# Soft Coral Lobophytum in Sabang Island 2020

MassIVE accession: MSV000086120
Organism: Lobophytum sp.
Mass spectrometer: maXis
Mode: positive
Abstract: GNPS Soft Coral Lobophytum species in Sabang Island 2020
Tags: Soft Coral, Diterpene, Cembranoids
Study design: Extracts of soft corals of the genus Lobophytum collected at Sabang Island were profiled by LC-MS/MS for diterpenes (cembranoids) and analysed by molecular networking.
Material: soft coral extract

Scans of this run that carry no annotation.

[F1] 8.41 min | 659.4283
tall [> 30 %]	659.427 657.412 357.195 355.180 341.201 339.186
medium [5–30 %]	656.400 534.524 373.191 371.177 359.209 358.198 356.183 343.215 342.203 325.205 323.184 243.158

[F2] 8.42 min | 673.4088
tall [> 30 %]	673.409 671.420 546.521 367.310 357.193 356.188 355.181 339.185 327.221 326.207 325.204
medium [5–30 %]	528.513 373.192 368.314 340.189 329.232 328.222 262.240

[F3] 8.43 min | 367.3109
tall [> 30 %]	367.310 327.222
medium [5–30 %]	365.183 364.799 359.243 345.255 328.225 325.204 309.209 307.107 276.990 219.148 184.872 147.095 135.094 133.079 130.978 121.077

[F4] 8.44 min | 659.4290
tall [> 30 %]	659.430 657.413 357.195 341.200 339.184
medium [5–30 %]	656.408 641.418 375.208 373.191 371.177 359.211 356.183 355.180 343.217 340.188 325.204 323.190 243.158

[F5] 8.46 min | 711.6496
tall [> 30 %]	367.312
medium [5–30 %]	709.450 368.313
short [≤ 5 %]	709.508 708.515 708.454 655.444 653.414 388.253 371.244 369.313 367.186 343.217 341.204 321.155 313.166 184.056 121.079

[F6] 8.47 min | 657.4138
tall [> 30 %]	657.413 655.404 357.194 355.180 341.199 339.185
medium [5–30 %]	654.415 641.421 371.176 359.214 356.188 343.217 340.187 337.168 324.194 323.192 283.120 243.159

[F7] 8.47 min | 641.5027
tall [> 30 %]	517.478 516.475 499.467 498.464 260.224
medium [5–30 %]	639.403 518.483 500.477 355.181 341.200 339.184 335.305 334.302 261.228 243.197 123.094 109.076 95.059

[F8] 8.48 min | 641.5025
tall [> 30 %]	517.479 516.475 498.464 260.225
medium [5–30 %]	639.403 518.484 500.477 499.467 341.203 339.184 334.301 280.254 261.227 243.196 123.093 109.076 95.059 81.041

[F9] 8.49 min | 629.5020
tall [> 30 %]	627.438 626.427 505.479 504.474 487.466 486.464 325.205 262.241
medium [5–30 %]	506.487 488.467 357.060 356.064 355.061 327.220 326.208 266.234 263.246 223.048

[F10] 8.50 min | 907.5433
tall [> 30 %]	907.539
medium [5–30 %]	905.752 905.585 904.665 904.536 903.662 851.554 769.495 768.476 767.474 660.364 659.360 485.254 361.267 104.083
short [≤ 5 %]	698.422 445.271 347.248

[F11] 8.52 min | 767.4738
tall [> 30 %]	767.473 184.055
medium [5–30 %]	517.275 492.262 491.258
short [≤ 5 %]	765.514 765.478 519.282 518.277 450.277 334.240 333.236 325.207 215.163 185.058 161.111 121.078 95.058

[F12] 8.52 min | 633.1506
tall [> 30 %]	633.151
medium [5–30 %]	631.458 630.454 505.478 504.474 487.470 486.466 327.219 326.205 325.205 262.242
short [≤ 5 %]	629.446 488.474 357.063 355.064 328.225 266.236 263.243

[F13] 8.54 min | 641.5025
tall [> 30 %]	517.477 516.475 498.464 260.224
medium [5–30 %]	639.402 520.509 518.489 502.497 500.477 499.466 357.193 355.178 341.200 339.183 334.302 325.203 262.241 261.228

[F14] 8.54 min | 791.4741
tall [> 30 %]	791.475
medium [5–30 %]	789.551 788.579 731.502 517.278 516.260 515.264 283.190 184.056
short [≤ 5 %]	788.650 732.510 585.517 518.280 492.286 432.261 243.070 175.129 146.961

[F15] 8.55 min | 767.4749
tall [> 30 %]	184.055
medium [5–30 %]	767.471
short [≤ 5 %]	765.504 764.566 764.524 764.458 679.433 629.457 517.274 492.259 491.254 450.271 333.226 327.223 325.205 185.058 166.114 124.979

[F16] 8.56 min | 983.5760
tall [> 30 %]	983.575
medium [5–30 %]	681.346
short [≤ 5 %]	980.652 822.523 821.521 706.351 705.350 683.352 682.357 359.250 347.085 335.247

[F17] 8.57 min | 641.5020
tall [> 30 %]	517.478 516.475 499.468 498.464 339.185 260.224
medium [5–30 %]	639.408 638.485 518.488 502.492 500.477 355.180 341.201 334.303 325.205 280.252 123.094 109.075

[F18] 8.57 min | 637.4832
tall [> 30 %]	637.482 516.474 498.465 335.250 260.226
medium [5–30 %]	635.150 634.149 517.479 359.247 355.182 334.304 285.210 267.198 201.148 163.129 145.079 121.078 107.059

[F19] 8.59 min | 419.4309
tall [> 30 %]	419.430
medium [5–30 %]	363.367 349.351 293.285
short [≤ 5 %]	364.371 350.349 294.288

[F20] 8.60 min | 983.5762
tall [> 30 %]	983.579
medium [5–30 %]	681.352
short [≤ 5 %]	981.651 981.554 980.675 980.541 979.662 964.565 923.608 705.372 704.479 653.369 649.376 401.248 355.180 343.213 184.056 113.108

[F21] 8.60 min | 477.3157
tall [> 30 %]	477.313 165.071
medium [5–30 %]	366.195 365.186 184.057 166.075 153.034 128.121
short [≤ 5 %]	475.300 468.355 378.337 352.276 307.092 253.055 224.187 167.078 137.072 137.036

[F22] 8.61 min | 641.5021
tall [> 30 %]	639.405 518.489 517.478 516.477 500.480 498.465 260.224
medium [5–30 %]	520.502 499.465 359.210 357.196 355.179 341.201 339.185 334.303 325.205 280.252 262.240

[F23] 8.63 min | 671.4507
tall [> 30 %]	671.448 355.180
medium [5–30 %]	669.448 669.420 612.425 611.424 547.527 546.521 529.511 528.515 415.205 356.187 262.240
short [≤ 5 %]	548.539 373.193 369.198 357.197 308.286

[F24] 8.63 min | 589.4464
tall [> 30 %]	587.547 489.296 315.184
medium [5–30 %]	587.230 586.429 558.012 490.296 316.188 307.192 297.174 279.167 253.149 231.124 213.113 195.101 191.090 171.097 169.080

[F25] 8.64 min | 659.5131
tall [> 30 %]	535.489 534.486 517.479 516.475 262.240
medium [5–30 %]	657.413 536.493 518.483 498.464 486.463 350.297 296.247 292.253 278.236 263.245 245.212
short [≤ 5 %]	297.251 274.240

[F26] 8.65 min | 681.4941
tall [> 30 %]	681.494 575.483 574.480 557.470 556.470 147.992
medium [5–30 %]	679.451 678.440 576.492 558.476 554.514 353.202 334.206 129.979
short [≤ 5 %]	555.510 339.182 300.282 299.188

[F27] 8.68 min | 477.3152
tall [> 30 %]	477.315 171.046 153.034
medium [5–30 %]	417.293 365.186 305.161 165.072 135.021 125.036
short [≤ 5 %]	475.320 418.300 366.188 306.164 253.053 172.049 154.038 107.022 97.038

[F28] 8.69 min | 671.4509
tall [> 30 %]	671.451
medium [5–30 %]	669.445 668.494 668.423 612.437 611.427 547.529 546.519 530.528 529.513 528.512 373.184 356.188 355.181 339.185 262.241 187.096
short [≤ 5 %]	325.203

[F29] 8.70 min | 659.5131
tall [> 30 %]	535.490 534.485 517.479 516.474 262.240
medium [5–30 %]	657.426 536.492 518.481 498.463 486.463 350.297 296.248 292.253 263.244
short [≤ 5 %]	487.468 355.179 274.242 245.213

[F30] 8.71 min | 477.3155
tall [> 30 %]	477.314 474.354 171.044 165.072
medium [5–30 %]	475.359 475.308 417.296 366.188 365.185 363.222 362.224 361.307 184.056 166.074 153.036 139.052 133.078 125.035

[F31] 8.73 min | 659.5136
tall [> 30 %]	535.490 534.486 516.475 262.241
medium [5–30 %]	657.425 536.493 518.483 517.478 498.463 486.463 357.197 355.180 350.298 296.248 263.243 245.213
short [≤ 5 %]	325.206 292.255

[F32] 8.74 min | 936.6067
tall [> 30 %]	936.607
short [≤ 5 %]	934.674 934.600 934.520 933.688 933.619 880.589 879.605 795.508 794.495 793.495 767.474 567.558 566.551 539.294 491.261 335.246 328.157

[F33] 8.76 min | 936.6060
tall [> 30 %]	936.606
medium [5–30 %]	934.605 932.622 879.594 566.548 350.033 328.159
short [≤ 5 %]	933.640 880.598 874.547 793.502 703.486 626.420 607.414 567.557 341.204 321.308 184.052

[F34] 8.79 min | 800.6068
tall [> 30 %]	800.607
medium [5–30 %]	184.055 132.080 104.082
short [≤ 5 %]	798.546 797.608 797.547 738.557 545.147 496.304 495.294 466.323 375.203 325.203 226.936 210.066 185.080 178.088

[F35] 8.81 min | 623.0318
tall [> 30 %]	623.032 540.004 477.986
medium [5–30 %]	558.017 541.007 475.989 457.978 455.984 415.968 413.971 393.964 351.950 331.945
short [≤ 5 %]	559.019 395.960 290.917 289.933 269.925

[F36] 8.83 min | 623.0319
tall [> 30 %]	623.032 540.004 477.986
medium [5–30 %]	558.015 541.008 475.989 457.978 455.984 415.967 413.972 393.964 351.952 331.945 289.932
short [≤ 5 %]	478.989 353.948

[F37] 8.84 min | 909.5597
tall [> 30 %]	909.559
medium [5–30 %]	659.362
short [≤ 5 %]	907.619 907.569 892.628 852.564 851.557 747.502 660.364 654.321 653.311 518.493 467.342 379.243 313.261 259.155 207.988 135.095

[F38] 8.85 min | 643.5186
tall [> 30 %]	519.493 518.492 501.482 500.479 262.241
medium [5–30 %]	641.420 640.512 625.506 522.520 520.499 502.492 341.199 339.184 334.301 280.252 263.245
short [≤ 5 %]	641.518 264.252

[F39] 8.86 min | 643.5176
tall [> 30 %]	519.495 518.491 501.483 500.480 262.240
medium [5–30 %]	520.500 502.490 339.185 281.257 280.252 263.244
short [≤ 5 %]	641.418 625.507 341.200 334.303 256.250 245.213 95.058

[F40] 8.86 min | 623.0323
tall [> 30 %]	623.032 540.004 477.987
medium [5–30 %]	558.014 541.006 475.990 455.982 415.967 413.972 393.964 351.950 331.945 289.932
short [≤ 5 %]	457.977 353.948

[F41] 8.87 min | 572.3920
tall [> 30 %]	572.391
medium [5–30 %]	512.368 461.265 460.264 400.237 266.127 248.116 202.106
short [≤ 5 %]	513.371 401.245 348.136 317.161 289.168 288.110 267.131 249.116 220.119 107.060

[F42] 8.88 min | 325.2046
tall [> 30 %]	325.204
medium [5–30 %]	323.188 284.285 282.303 258.875 238.869 135.094 133.077 126.009 105.043 93.044

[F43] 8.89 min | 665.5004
tall [> 30 %]	665.500 559.489 558.485 541.476 540.473 538.517 147.992
medium [5–30 %]	560.492 539.520 300.280 282.268 129.980
short [≤ 5 %]	663.459 662.452 542.481 500.482 329.106 148.995

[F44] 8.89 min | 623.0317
tall [> 30 %]	623.032 540.004
medium [5–30 %]	558.016 541.007 500.480 477.986 475.991 455.983 415.966 413.971 393.964 351.952 331.944 262.240
short [≤ 5 %]	621.433 457.979 289.932

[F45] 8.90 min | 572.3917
tall [> 30 %]	572.391
medium [5–30 %]	570.448 570.414 569.524 513.372 512.370 461.271 460.260 400.240 348.133 289.167 288.108 274.207 266.127 248.115 230.103 220.118 202.105

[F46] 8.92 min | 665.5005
tall [> 30 %]	665.500 559.488 558.484 541.477 540.473 538.516 147.992
medium [5–30 %]	560.491 542.479 539.521 389.129 357.101 329.105 300.279 282.269 129.980
short [≤ 5 %]	500.478 148.995

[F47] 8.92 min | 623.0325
tall [> 30 %]	623.032 540.004
medium [5–30 %]	558.015 541.006 500.479 477.985 475.992 457.979 455.984 415.968 413.972 393.965 351.952 331.945 262.240
short [≤ 5 %]	289.932

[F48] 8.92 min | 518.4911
tall [> 30 %]	518.490 501.483 500.481 280.252
medium [5–30 %]	502.485 334.301 281.258 263.244 262.241 256.253 245.214 119.061 105.045 97.074 95.058
short [≤ 5 %]	109.076 91.026 81.041

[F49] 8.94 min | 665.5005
tall [> 30 %]	665.500 559.488 558.484 541.477 540.474 538.518 147.992
medium [5–30 %]	560.492 542.480 539.521 300.279 129.980
short [≤ 5 %]	663.453 647.486 500.484 357.102 329.104 282.268

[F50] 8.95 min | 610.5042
tall [> 30 %]	610.504 295.179
medium [5–30 %]	296.183 257.236 193.142 151.127 144.080 109.075 85.000
short [≤ 5 %]	607.406 357.197 325.202 323.189 239.224 194.146 175.128 165.144 95.059

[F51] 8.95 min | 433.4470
tall [> 30 %]	433.447
medium [5–30 %]	363.366 293.285
short [≤ 5 %]	364.368 294.286

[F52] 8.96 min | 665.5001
tall [> 30 %]	665.500 559.487 558.484 541.477 540.474 538.517 147.992
medium [5–30 %]	560.492 539.520 300.280 282.267 129.980
short [≤ 5 %]	663.463 542.480 501.485 301.283 166.004 101.946

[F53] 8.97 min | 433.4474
tall [> 30 %]	433.447
medium [5–30 %]	363.367 293.285
short [≤ 5 %]	365.369 364.369 294.286

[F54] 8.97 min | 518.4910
tall [> 30 %]	518.488 501.484 500.480 280.252
medium [5–30 %]	502.485 334.304 281.253 263.244 262.241 133.079 105.044 95.059 81.042
short [≤ 5 %]	245.212 119.063 91.027 83.058 79.025

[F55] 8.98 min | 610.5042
tall [> 30 %]	610.505 295.180
medium [5–30 %]	325.203 296.185 257.236 193.142 175.131 151.127 109.076 95.059 85.001
short [≤ 5 %]	608.415 607.408 357.196 323.189 239.225 194.145 165.145

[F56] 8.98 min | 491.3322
tall [> 30 %]	491.331
medium [5–30 %]	380.209 379.201 366.293 165.072
short [≤ 5 %]	489.397 489.356 489.317 488.360 367.292 294.307 268.072 267.068 210.167 152.048 128.119 119.062 109.075

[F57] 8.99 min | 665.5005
tall [> 30 %]	665.500 559.487 558.485 541.476 540.473 538.517 147.992
medium [5–30 %]	560.491 542.481 539.522 300.279 129.980
short [≤ 5 %]	663.468 518.493 500.481 301.281 282.268 166.004

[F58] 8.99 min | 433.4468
tall [> 30 %]	433.447
medium [5–30 %]	363.367 293.285
short [≤ 5 %]	364.368 294.287

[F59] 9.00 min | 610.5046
tall [> 30 %]	610.503 295.180
medium [5–30 %]	357.195 355.179 296.184 257.235 193.143 175.131 165.144 151.128 109.077 95.059 85.000
short [≤ 5 %]	608.669 608.412 607.410 353.166 144.081

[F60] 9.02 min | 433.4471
tall [> 30 %]	433.447
medium [5–30 %]	363.366 293.285
short [≤ 5 %]	365.374 364.370 294.289

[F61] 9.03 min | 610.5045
tall [> 30 %]	610.504 295.180
medium [5–30 %]	355.181 339.186 296.184 257.234 193.142 175.130 123.093 85.000
short [≤ 5 %]	357.197 325.202 323.190 165.145 151.127 144.081 109.075 95.058

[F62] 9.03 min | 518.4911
tall [> 30 %]	518.492 501.483 500.479 280.251 262.240
medium [5–30 %]	502.487 334.301 281.257 263.242 119.062 97.075 95.058
short [≤ 5 %]	515.380 256.250 133.081 97.038 96.055 91.025

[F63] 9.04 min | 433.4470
tall [> 30 %]	433.447
medium [5–30 %]	364.371 363.366 293.285
short [≤ 5 %]	294.286

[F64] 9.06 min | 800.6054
tall [> 30 %]	800.606
medium [5–30 %]	797.513 184.055 132.078 104.081
short [≤ 5 %]	798.552 796.515 737.525 687.480 574.418 520.293 519.283 518.279 517.275 355.183 185.057 178.088 119.061

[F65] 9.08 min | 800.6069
tall [> 30 %]	800.606
medium [5–30 %]	184.056 132.079 104.081
short [≤ 5 %]	798.609 798.538 798.490 797.601 797.504 687.485 508.212 472.365 325.203 185.057 178.086 119.062 105.085 86.070

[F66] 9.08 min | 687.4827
tall [> 30 %]	687.482
medium [5–30 %]	685.448 169.976
short [≤ 5 %]	685.525 684.440 629.450 625.429 578.505 560.500 518.490 432.246 403.242 383.214 368.246 341.198 325.204 151.963 147.993

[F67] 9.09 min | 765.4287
tall [> 30 %]	625.519 507.167 231.929 229.912 213.918 184.055
medium [5–30 %]	763.535 762.548 761.542 744.383 743.381 730.410 729.406 711.390 626.521 509.179 508.169 211.901

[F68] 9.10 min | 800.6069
tall [> 30 %]	800.606
medium [5–30 %]	184.055 132.079 104.081
short [≤ 5 %]	798.633 798.519 797.602 797.507 796.519 687.477 544.368 508.206 472.362 185.058 178.089 133.080 105.084 86.069

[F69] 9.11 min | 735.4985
tall [> 30 %]	434.273 285.208 260.225
medium [5–30 %]	735.498 559.490 558.486 540.476 522.467 510.466 435.277 433.265 394.326 376.314 297.135 286.211 280.251 278.237 243.198

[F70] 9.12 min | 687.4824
tall [> 30 %]	687.483
medium [5–30 %]	685.523 685.451 350.297 169.976
short [≤ 5 %]	627.441 624.495 578.511 432.257 401.226 385.244 368.247 339.184 327.224 325.204 223.049 151.965 147.993

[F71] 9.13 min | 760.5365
tall [> 30 %]	760.536
short [≤ 5 %]	758.589 757.560 757.498 729.414 599.484 598.478 507.166 480.291 346.262 211.905 184.056

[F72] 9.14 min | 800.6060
tall [> 30 %]	800.607
medium [5–30 %]	184.057 132.079 104.081
short [≤ 5 %]	798.567 798.503 797.626 797.544 797.500 745.490 687.484 472.359 393.296 185.058 178.088 145.081 133.083 105.085

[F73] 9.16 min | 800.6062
tall [> 30 %]	800.607
medium [5–30 %]	184.055 132.080 104.081
short [≤ 5 %]	798.594 798.504 797.618 797.522 687.488 575.424 545.381 476.182 473.361 472.360 185.060 178.088 133.082 105.084

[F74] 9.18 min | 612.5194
tall [> 30 %]	612.519
medium [5–30 %]	610.503 298.200 297.196 195.157 177.145 85.000
short [≤ 5 %]	610.426 609.423 357.196 356.272 355.180 295.179 257.234 239.223 144.081 97.074 95.058
